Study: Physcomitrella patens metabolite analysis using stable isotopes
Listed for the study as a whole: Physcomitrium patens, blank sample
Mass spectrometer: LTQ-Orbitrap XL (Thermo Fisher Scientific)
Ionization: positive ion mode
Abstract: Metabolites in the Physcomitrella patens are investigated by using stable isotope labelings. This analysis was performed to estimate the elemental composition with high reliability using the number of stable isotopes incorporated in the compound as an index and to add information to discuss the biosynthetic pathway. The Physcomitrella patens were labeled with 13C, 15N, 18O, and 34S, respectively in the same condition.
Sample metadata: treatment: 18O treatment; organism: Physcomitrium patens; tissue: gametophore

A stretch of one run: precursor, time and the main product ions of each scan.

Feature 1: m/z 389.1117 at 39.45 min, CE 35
149.064:121 166.905:68 223.074:43 296.945:999 370.941:173

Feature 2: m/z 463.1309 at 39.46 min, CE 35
193.234:61 207.089:40 208.971:40 222.967:92 297.013:73 371.052:67 403.227:57 416.150:60 417.198:47 419.382:45 421.658:114 422.303:132 444.952:999 446.482:69

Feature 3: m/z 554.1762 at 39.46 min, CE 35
222.971:32 247.287:46 354.954:79 371.026:999 495.406:32 505.002:34 507.843:50 508.996:61 517.721:70 518.838:268 522.560:33 533.512:41 535.748:385 536.563:119

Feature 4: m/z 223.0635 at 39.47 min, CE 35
207.067:999 208.999:83

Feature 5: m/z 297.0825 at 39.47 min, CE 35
281.056:999

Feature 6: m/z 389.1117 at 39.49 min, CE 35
149.112:101 166.904:77 223.187:50 296.923:999 370.958:172

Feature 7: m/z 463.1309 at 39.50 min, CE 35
149.090:56 193.988:60 195.136:61 223.172:79 281.133:63 296.982:114 371.161:153 400.073:88 417.257:46 421.860:307 425.120:86 442.260:70 444.161:79 444.999:999

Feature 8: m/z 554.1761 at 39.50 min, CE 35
355.068:38 371.065:999 383.256:40 403.476:42 412.407:53 473.209:93 475.812:59 481.023:35 512.728:67 516.027:122 518.471:106 519.144:144 535.900:487 536.986:81

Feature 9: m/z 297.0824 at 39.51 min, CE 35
281.053:999

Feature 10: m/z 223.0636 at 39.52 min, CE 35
207.092:999 208.990:89

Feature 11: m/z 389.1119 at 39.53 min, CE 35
149.059:97 166.972:70 223.166:45 280.994:21 296.971:999 370.923:153

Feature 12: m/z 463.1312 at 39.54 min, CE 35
193.113:27 194.080:39 207.173:47 223.205:37 356.981:29 370.883:140 399.099:50 405.061:41 422.262:94 427.135:39 429.029:54 439.815:29 444.932:999 445.834:56

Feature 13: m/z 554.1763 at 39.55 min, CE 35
209.186:31 296.719:46 320.080:43 371.020:999 427.668:35 509.296:47 510.383:34 512.935:63 516.481:39 518.142:165 518.862:265 534.778:152 535.679:364 536.543:435

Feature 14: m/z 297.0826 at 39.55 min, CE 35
281.075:999

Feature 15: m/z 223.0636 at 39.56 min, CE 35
207.084:999 209.056:101

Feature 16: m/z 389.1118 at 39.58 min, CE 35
133.151:28 149.118:91 167.105:41 223.088:59 281.205:27 296.351:72 297.000:999 371.090:162

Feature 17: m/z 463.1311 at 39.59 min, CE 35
185.228:46 194.178:117 208.217:50 223.058:106 296.898:68 370.890:75 382.278:57 422.024:212 427.078:71 429.273:75 443.110:50 444.313:233 445.071:999 447.841:67

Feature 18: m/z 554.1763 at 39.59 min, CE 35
283.778:49 296.795:61 355.104:90 371.004:999 438.292:56 462.513:46 495.470:73 507.442:96 512.784:81 518.379:182 519.038:192 535.308:248 536.196:616 537.388:90

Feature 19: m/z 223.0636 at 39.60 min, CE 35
207.099:999 209.085:82

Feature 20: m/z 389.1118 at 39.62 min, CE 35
149.121:122 166.911:66 223.103:55 281.182:35 297.026:999 370.300:44 371.184:164

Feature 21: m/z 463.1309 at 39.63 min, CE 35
194.240:89 209.100:46 223.164:80 296.985:195 370.978:140 399.109:52 422.049:141 427.157:77 429.079:54 441.834:52 444.394:111 445.067:999 446.243:50 453.685:50

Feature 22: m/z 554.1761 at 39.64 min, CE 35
296.739:42 335.283:56 355.001:90 360.337:25 370.458:118 371.153:999 395.654:25 445.023:23 509.437:49 512.706:66 518.650:418 535.783:551 536.613:72 544.969:32

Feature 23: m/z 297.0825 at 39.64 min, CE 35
281.119:999

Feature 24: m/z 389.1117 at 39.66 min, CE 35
133.096:21 149.063:134 166.909:85 223.102:64 297.120:999 371.008:162

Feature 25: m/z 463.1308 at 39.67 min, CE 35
193.050:121 194.094:39 209.132:40 223.188:51 280.980:39 297.260:45 370.943:124 381.372:41 399.091:55 421.330:49 422.154:77 427.249:63 428.970:43 444.948:999

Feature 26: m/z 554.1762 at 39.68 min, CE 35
281.111:54 355.061:141 371.111:999 409.370:83 508.034:53 509.351:93 515.743:83 518.059:222 519.070:275 526.904:152 534.697:71 535.685:296 536.426:290 542.589:52

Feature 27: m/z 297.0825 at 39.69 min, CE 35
279.226:21 281.046:999

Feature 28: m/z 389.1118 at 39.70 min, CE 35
149.139:102 166.872:77 223.098:52 296.906:999 370.961:167

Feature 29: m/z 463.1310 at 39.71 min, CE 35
149.187:78 193.226:59 194.185:124 207.039:62 223.223:56 225.227:54 296.829:199 370.983:157 399.400:87 427.043:75 439.766:61 444.308:209 444.934:999 445.746:114

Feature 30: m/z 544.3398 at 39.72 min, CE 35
184.122:999 526.425:808

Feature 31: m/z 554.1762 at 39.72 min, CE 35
267.156:49 297.161:42 355.021:42 370.989:999 387.361:50 429.270:41 489.886:45 509.405:58 510.129:45 516.013:70 518.821:334 535.518:219 536.262:360 536.911:59

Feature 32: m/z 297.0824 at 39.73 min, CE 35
281.100:999

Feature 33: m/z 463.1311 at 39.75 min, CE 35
193.087:50 194.094:57 195.132:61 207.180:74 223.188:43 297.009:38 308.214:38 371.150:136 421.799:98 427.286:70 429.192:58 439.657:41 445.003:999 445.950:38

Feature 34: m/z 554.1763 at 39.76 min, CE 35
222.964:62 297.214:51 335.185:46 355.190:78 371.023:999 507.738:76 508.824:69 513.316:63 518.103:346 519.052:212 535.454:380 536.155:355 536.962:171 538.843:46

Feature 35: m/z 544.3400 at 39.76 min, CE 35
184.062:999 481.141:26 526.333:725

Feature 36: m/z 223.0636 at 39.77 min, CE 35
207.025:999 209.063:85

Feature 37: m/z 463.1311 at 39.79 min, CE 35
194.191:59 207.139:101 223.130:86 296.974:60 370.997:193 398.666:54 399.481:48 409.343:55 421.908:134 427.002:81 428.890:67 444.296:123 445.016:999 446.213:59

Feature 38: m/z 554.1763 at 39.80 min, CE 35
223.045:47 355.122:67 371.088:999 409.202:45 491.757:66 511.115:46 513.008:72 517.870:85 518.892:350 534.495:104 535.616:340 536.333:447 537.002:42 544.532:64

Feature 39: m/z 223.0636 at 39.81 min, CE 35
207.101:999 209.043:84

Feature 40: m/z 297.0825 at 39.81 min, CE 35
279.261:20 281.116:999

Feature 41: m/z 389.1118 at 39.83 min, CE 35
149.175:99 166.996:58 223.075:52 296.949:999 370.901:156

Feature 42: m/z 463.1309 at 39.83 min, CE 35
148.904:84 193.053:112 194.008:152 195.135:89 207.084:73 222.983:70 297.083:200 370.948:68 417.215:111 421.921:221 426.991:95 442.670:104 444.879:999 445.716:110

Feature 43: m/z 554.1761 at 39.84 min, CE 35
223.232:27 336.357:31 355.012:47 370.919:999 490.250:30 493.367:47 512.812:29 516.057:105 518.069:93 518.996:181 524.985:56 535.096:84 536.188:362 536.859:71

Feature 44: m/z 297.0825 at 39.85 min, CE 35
281.089:999

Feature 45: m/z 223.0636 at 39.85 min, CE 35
207.071:999 209.028:86

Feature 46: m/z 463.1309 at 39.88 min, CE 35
149.166:50 193.072:49 208.227:70 297.130:80 320.978:46 355.283:44 370.993:206 381.146:123 382.922:58 422.327:154 426.865:124 445.228:999 447.926:51 456.471:46

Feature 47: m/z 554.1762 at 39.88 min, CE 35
355.008:43 370.361:147 371.061:999 473.295:42 491.171:48 509.368:63 512.728:43 518.220:120 519.021:253 522.586:43 532.519:53 535.497:244 536.229:578 544.845:46

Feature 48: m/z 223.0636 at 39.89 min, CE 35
207.060:999 209.088:90

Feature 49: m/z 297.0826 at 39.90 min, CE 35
281.104:999

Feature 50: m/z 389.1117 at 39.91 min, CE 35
149.123:95 166.906:63 223.112:47 296.976:999 370.954:170

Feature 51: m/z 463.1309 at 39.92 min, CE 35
149.128:56 166.890:59 207.135:71 280.957:58 296.943:137 370.943:208 399.296:123 417.275:81 422.102:211 427.180:139 428.689:56 444.447:159 445.056:999 447.824:75

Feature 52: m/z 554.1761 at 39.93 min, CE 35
219.228:33 223.133:59 355.169:55 371.014:999 419.224:77 428.023:47 477.302:36 491.489:67 493.225:46 512.959:88 517.977:117 518.867:181 535.294:259 536.262:564

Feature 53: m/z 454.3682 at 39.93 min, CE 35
185.158:149 188.061:135 203.219:999 236.131:156 283.692:85 305.369:91 391.271:105 408.791:238 412.752:155 418.345:264 423.370:462 434.110:90 436.115:429 437.311:211

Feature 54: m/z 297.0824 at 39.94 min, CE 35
281.075:999

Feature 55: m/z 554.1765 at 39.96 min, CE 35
355.125:93 370.969:999 411.426:42 448.063:47 455.307:55 509.166:50 512.230:51 516.166:70 518.350:138 519.094:85 534.849:121 535.783:352 536.495:293 544.932:68

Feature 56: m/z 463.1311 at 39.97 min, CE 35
193.048:53 207.258:36 208.187:60 223.173:49 296.969:40 370.997:187 381.440:63 400.222:42 418.731:46 422.077:90 427.021:153 429.083:37 444.949:999 453.396:55

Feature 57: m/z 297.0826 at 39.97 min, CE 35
281.074:999

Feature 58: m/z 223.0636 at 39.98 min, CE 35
207.070:999 209.122:93

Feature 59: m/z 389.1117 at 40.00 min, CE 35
149.118:106 166.836:81 223.053:58 296.917:999 370.968:149

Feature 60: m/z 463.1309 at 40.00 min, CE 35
149.125:55 193.098:87 207.122:98 208.023:80 222.992:66 308.038:48 371.029:160 399.181:66 421.997:105 427.393:61 442.761:45 444.444:249 445.054:999 447.997:48

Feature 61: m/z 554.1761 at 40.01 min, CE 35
275.270:49 355.176:65 371.049:999 491.203:63 508.161:76 512.332:69 517.783:157 518.917:318 533.523:46 535.158:157 536.049:376 536.719:281 537.502:41 544.754:55

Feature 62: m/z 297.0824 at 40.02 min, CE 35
279.288:22 281.099:999

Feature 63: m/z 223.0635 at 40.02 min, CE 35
207.091:999 208.974:74

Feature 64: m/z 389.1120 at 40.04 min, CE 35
149.116:100 166.793:75 223.157:52 296.936:999 371.072:125

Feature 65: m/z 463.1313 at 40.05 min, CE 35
208.170:97 209.199:89 210.079:70 223.104:79 297.088:90 348.849:87 371.057:322 375.363:89 381.385:65 399.128:82 416.923:152 421.844:222 444.430:454 445.143:999

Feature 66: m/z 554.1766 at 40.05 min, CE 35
223.065:38 335.375:35 371.057:999 388.704:30 424.797:28 479.512:38 491.049:32 508.110:31 518.032:36 519.016:201 535.333:256 536.195:446 537.124:37 545.495:27

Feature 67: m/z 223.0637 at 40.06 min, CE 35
207.053:999 209.016:101

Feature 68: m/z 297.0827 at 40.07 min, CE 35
281.071:999

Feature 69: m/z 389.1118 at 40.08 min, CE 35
149.162:92 166.792:62 223.155:42 296.951:999 371.108:113

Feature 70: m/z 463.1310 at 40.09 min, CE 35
194.060:66 207.126:73 208.162:75 209.129:44 225.060:43 297.189:112 371.039:146 421.395:45 422.294:180 427.487:73 428.912:52 443.869:100 444.986:999 448.015:48

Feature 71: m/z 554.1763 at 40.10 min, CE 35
354.910:75 371.111:999 488.293:33 491.210:47 497.601:31 507.986:40 509.078:31 512.473:33 516.214:62 517.996:38 518.904:195 534.826:167 535.993:700 536.932:53

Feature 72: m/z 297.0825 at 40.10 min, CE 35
279.152:23 281.088:999

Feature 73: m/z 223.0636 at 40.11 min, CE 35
207.065:999 209.127:91

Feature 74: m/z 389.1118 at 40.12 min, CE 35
149.090:87 166.984:54 223.096:37 296.928:999 370.932:148

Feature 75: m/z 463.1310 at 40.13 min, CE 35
193.086:47 193.927:58 195.093:46 207.042:38 223.108:61 281.132:84 296.963:45 371.124:61 399.337:50 416.386:44 422.029:183 427.484:51 429.115:51 444.907:999

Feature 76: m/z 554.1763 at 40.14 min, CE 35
227.257:69 351.210:103 355.202:210 371.054:999 411.382:134 461.550:54 505.175:83 508.820:66 512.466:55 517.573:68 518.703:297 530.278:78 535.576:859 536.439:737

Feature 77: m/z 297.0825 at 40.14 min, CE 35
279.285:27 281.047:999

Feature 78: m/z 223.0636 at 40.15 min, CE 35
207.089:999 208.959:86

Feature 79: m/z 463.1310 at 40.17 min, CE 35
193.111:134 194.080:78 195.186:51 207.129:125 208.998:81 235.040:38 370.897:79 399.350:53 419.310:54 421.847:303 427.261:72 429.113:53 443.677:41 444.949:999

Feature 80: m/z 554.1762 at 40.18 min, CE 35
321.248:42 355.118:65 371.029:999 411.914:54 490.891:68 509.493:39 512.473:63 518.776:314 521.136:45 534.884:121 535.944:498 536.671:215 537.435:165 539.975:47

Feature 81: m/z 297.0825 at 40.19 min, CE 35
279.376:20 281.068:999

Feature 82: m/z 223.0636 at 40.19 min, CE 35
207.090:999 209.031:95

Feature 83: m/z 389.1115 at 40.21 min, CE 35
149.184:105 166.947:62 223.139:46 296.960:999 370.941:132

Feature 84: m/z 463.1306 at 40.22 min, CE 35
187.058:48 193.218:50 207.151:109 209.180:84 297.058:73 335.110:70 371.011:98 399.146:60 417.912:65 422.129:248 426.872:81 442.244:74 444.987:999 446.394:63

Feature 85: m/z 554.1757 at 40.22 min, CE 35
297.185:71 355.329:160 371.000:999 395.301:63 411.780:81 492.023:54 493.774:63 512.155:48 512.859:73 515.904:60 518.257:175 518.949:188 535.414:227 536.516:587

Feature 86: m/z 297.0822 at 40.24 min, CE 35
279.139:25 281.114:999

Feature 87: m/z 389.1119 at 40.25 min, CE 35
149.145:112 166.950:71 223.091:43 296.913:999 370.414:30 371.127:119

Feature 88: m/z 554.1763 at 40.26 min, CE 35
297.136:45 335.253:84 354.884:69 370.443:171 371.081:999 412.256:38 455.423:28 456.750:38 509.206:62 512.958:96 517.945:80 518.850:237 535.416:384 536.438:606

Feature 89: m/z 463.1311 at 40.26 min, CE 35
193.076:58 207.143:54 208.252:59 223.149:37 349.211:41 364.313:40 371.086:119 398.757:38 417.026:45 422.157:224 427.310:36 435.469:50 444.338:84 445.155:999

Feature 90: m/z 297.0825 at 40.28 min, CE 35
279.351:26 281.097:999

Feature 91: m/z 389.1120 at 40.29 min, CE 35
149.172:93 166.911:69 223.091:41 296.891:999 370.926:158
